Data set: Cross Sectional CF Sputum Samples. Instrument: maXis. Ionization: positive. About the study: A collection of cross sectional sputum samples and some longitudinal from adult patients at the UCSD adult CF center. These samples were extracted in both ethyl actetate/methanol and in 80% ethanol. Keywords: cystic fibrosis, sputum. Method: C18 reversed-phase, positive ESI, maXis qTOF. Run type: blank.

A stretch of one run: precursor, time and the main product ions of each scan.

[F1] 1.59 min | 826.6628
No.	m/e	Height
1	184.071	100
2	185.077	13
3	186.083	9
4	309.204	9
5	343.211	9
6	449.231	11
7	693.031	11
8	710.509	9
9	767.584	13
10	826.668	9

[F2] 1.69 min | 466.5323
No.	m/e	Height
1	127.077	13
2	169.151	11
3	214.253	9
4	222.143	10
5	241.270	12
6	261.150	13
7	262.002	10
8	271.109	10
9	407.250	13
10	466.535	100

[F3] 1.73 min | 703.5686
No.	m/e	Height
1	125.003	11
2	155.076	9
3	162.052	9
4	184.073	100
5	233.029	9
6	237.955	9
7	256.815	8
8	376.725	9
9	563.531	16
10	658.465	11

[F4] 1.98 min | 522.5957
No.	m/e	Height
1	113.000	3
2	125.001	3
3	184.070	6
4	196.868	2
5	270.314	4
6	271.319	3
7	410.204	2
8	483.583	2
9	502.118	2
10	522.596	100

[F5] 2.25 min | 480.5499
No.	m/e	Height
1	134.995	14
2	148.084	13
3	249.268	12
4	256.902	12
5	327.897	13
6	337.103	21
7	347.820	11
8	454.166	13
9	478.267	12
10	480.548	100

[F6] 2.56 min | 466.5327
No.	m/e	Height
1	80.947	7
2	85.100	7
3	104.007	9
4	124.935	8
5	179.052	8
6	184.894	15
7	213.024	8
8	242.284	8
9	337.122	7
10	466.536	100

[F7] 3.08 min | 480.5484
No.	m/e	Height
1	89.057	6
2	191.013	5
3	192.928	6
4	242.282	6
5	242.850	8
6	255.285	6
7	257.297	12
8	337.103	6
9	478.278	5
10	480.550	100

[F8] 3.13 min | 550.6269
No.	m/e	Height
1	176.060	16
2	177.104	14
3	190.022	12
4	284.292	12
5	284.983	13
6	296.333	13
7	349.073	13
8	357.142	15
9	495.281	13
10	550.622	100

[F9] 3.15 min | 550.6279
No.	m/e	Height
1	82.945	10
2	109.093	13
3	138.905	11
4	140.909	11
5	146.018	13
6	184.892	21
7	221.146	11
8	303.827	11
9	306.956	12
10	550.623	100

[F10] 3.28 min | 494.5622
No.	m/e	Height
1	158.966	31
2	176.062	28
3	184.882	35
4	206.892	21
5	226.954	30
6	227.254	23
7	326.875	21
8	358.248	21
9	455.441	24
10	494.561	100

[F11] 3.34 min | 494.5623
No.	m/e	Height
1	104.011	13
2	107.975	13
3	175.123	12
4	176.058	12
5	204.133	12
6	256.261	14
7	263.965	13
8	270.141	17
9	363.898	13
10	494.563	100

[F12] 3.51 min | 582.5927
No.	m/e	Height
1	135.001	28
2	162.052	14
3	218.999	15
4	229.959	15
5	281.292	30
6	282.277	100
7	283.283	23
8	299.307	40
9	537.546	18
10	538.529	16

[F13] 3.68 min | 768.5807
No.	m/e	Height
1	162.049	16
2	164.004	22
3	175.131	17
4	184.073	100
5	185.086	16
6	268.958	18
7	298.980	16
8	311.289	16
9	536.877	17
10	768.588	19

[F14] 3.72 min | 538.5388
No.	m/e	Height
1	89.074	7
2	281.290	14
3	282.278	100
4	283.280	20
5	299.300	11
6	300.309	12
7	326.886	8
8	495.600	8
9	518.450	7
10	536.612	17

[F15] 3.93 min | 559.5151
No.	m/e	Height
1	163.000	23
2	206.897	15
3	209.033	18
4	216.927	17
5	226.954	21
6	242.843	18
7	255.930	18
8	323.015	19
9	353.130	17
10	559.518	100
